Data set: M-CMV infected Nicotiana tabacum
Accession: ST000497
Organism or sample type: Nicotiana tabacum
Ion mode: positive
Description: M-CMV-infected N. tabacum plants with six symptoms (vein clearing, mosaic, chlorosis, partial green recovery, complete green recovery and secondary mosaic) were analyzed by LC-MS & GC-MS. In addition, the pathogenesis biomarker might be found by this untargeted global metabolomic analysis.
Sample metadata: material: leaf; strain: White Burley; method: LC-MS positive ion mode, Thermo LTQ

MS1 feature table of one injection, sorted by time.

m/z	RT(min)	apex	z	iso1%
757.0	2.99	6.0e4	1	47
725.1	2.99	1.3e5	1	38
597.2	2.99	9.1e4	1	26
595.1	2.99	8.0e4	1	53
369.2	3.00	2.3e5	1	18
387.0	3.01	8.0e4	1	27
198.1	3.03	1.2e5	-	-
196.1	3.03	4.4e5	-	-
197.1	3.03	3.1e5	-	-
218.2	3.03	6.0e4	-	-
519.2	3.03	5.7e4	1	26
432.3	3.04	2.6e5	1	20
195.2	3.04	6.8e4	-	-
406.2	3.05	2.9e5	1	22
102.0	3.05	1.6e5	-	-
411.3	3.05	1.2e5	1	23
405.5	3.05	7.6e4	-	-
209.2	3.05	6.6e4	-	-
95.6	3.08	1.1e5	-	-
370.1	3.08	5.8e4	1	25
401.1	3.10	2.0e5	1	19
201.1	3.11	7.6e4	-	-
423.3	3.14	1.2e5	1	25
537.2	3.16	1.9e5	1	31
688.3	3.20	9.8e4	1	34
234.1	3.22	8.0e6	1	10
217.2	3.22	1.3e6	1	11
455.1	3.22	4.5e5	1	20
239.2	3.22	3.7e5	1	11
449.7	3.22	6.6e4	-	-
139.1	3.22	6.5e4	-	-
96.1	3.25	3.3e5	-	-
188.1	3.25	2.6e5	1	15
210.2	3.25	8.2e4	1	19
266.1	3.27	3.9e5	1	12
271.2	3.27	7.2e4	-	-
172.1	3.27	7.8e4	-	-
236.1	3.29	1.8e5	1	13
321.1	3.33	2.3e5	1	19
343.3	3.33	9.1e4	1	22
95.8	3.35	1.9e5	-	-
688.3	3.35	8.1e4	1	46
704.2	3.35	6.6e4	1	31
473.5	3.38	1.5e5	1	35
321.1	3.39	1.3e5	1	19
270.2	3.40	8.9e4	-	-
381.3	3.40	7.4e4	1	28
151.1	3.45	1.0e6	1	16
150.1	3.46	8.2e4	-	-
197.2	3.46	1.5e5	-	-
192.1	3.46	1.3e5	1	19
96.1	3.48	3.6e5	-	-
347.3	3.50	9.0e4	-	-
389.3	3.52	6.0e5	-	-
390.4	3.52	3.4e5	1	30
218.2	3.53	3.4e5	1	16
95.8	3.58	1.4e5	-	-
377.4	3.59	7.4e4	-	-
447.0	3.59	7.2e4	1	47
219.1	3.59	5.7e4	-	-
198.0	3.60	1.9e7	-	-
181.2	3.60	5.4e6	-	-
199.1	3.60	4.7e6	1	15
203.1	3.60	3.9e6	-	-
180.2	3.60	1.7e6	-	-
182.2	3.60	1.6e6	1	11
204.1	3.60	1.0e6	1	18
383.0	3.60	4.5e5	-	-
384.1	3.60	2.3e5	1	29
233.0	3.60	8.9e4	-	-
611.1	3.60	6.1e4	1	61
337.3	3.60	6.0e4	1	37
595.1	3.60	5.8e4	1	41
179.2	3.60	3.0e5	-	-
136.1	3.60	1.6e5	1	17
420.4	3.60	1.5e5	1	23
382.3	3.60	9.0e4	-	-
197.2	3.61	1.6e6	-	-
135.1	3.61	4.6e5	-	-
202.1	3.61	3.1e5	-	-
151.1	3.61	2.1e5	-	-
262.4	3.61	1.1e5	1	20
415.1	3.61	9.9e4	-	-
446.0	3.61	8.6e4	-	-
134.2	3.61	7.9e4	-	-
841.4	3.63	6.2e4	1	45
700.2	3.64	9.3e4	1	53
322.2	3.66	8.0e4	1	23
823.3	3.70	8.8e4	1	58
371.1	3.75	6.4e5	1	17
393.4	3.75	3.0e5	1	25
522.5	3.75	2.0e5	-	-
523.5	3.75	1.7e5	1	41
209.1	3.75	9.5e4	-	-
387.9	3.75	6.7e4	1	18
370.4	3.75	1.0e5	-	-
280.1	3.76	1.8e5	1	17
285.2	3.76	8.0e4	1	25
839.3	3.78	1.2e5	1	58
316.1	3.82	6.0e4	1	23
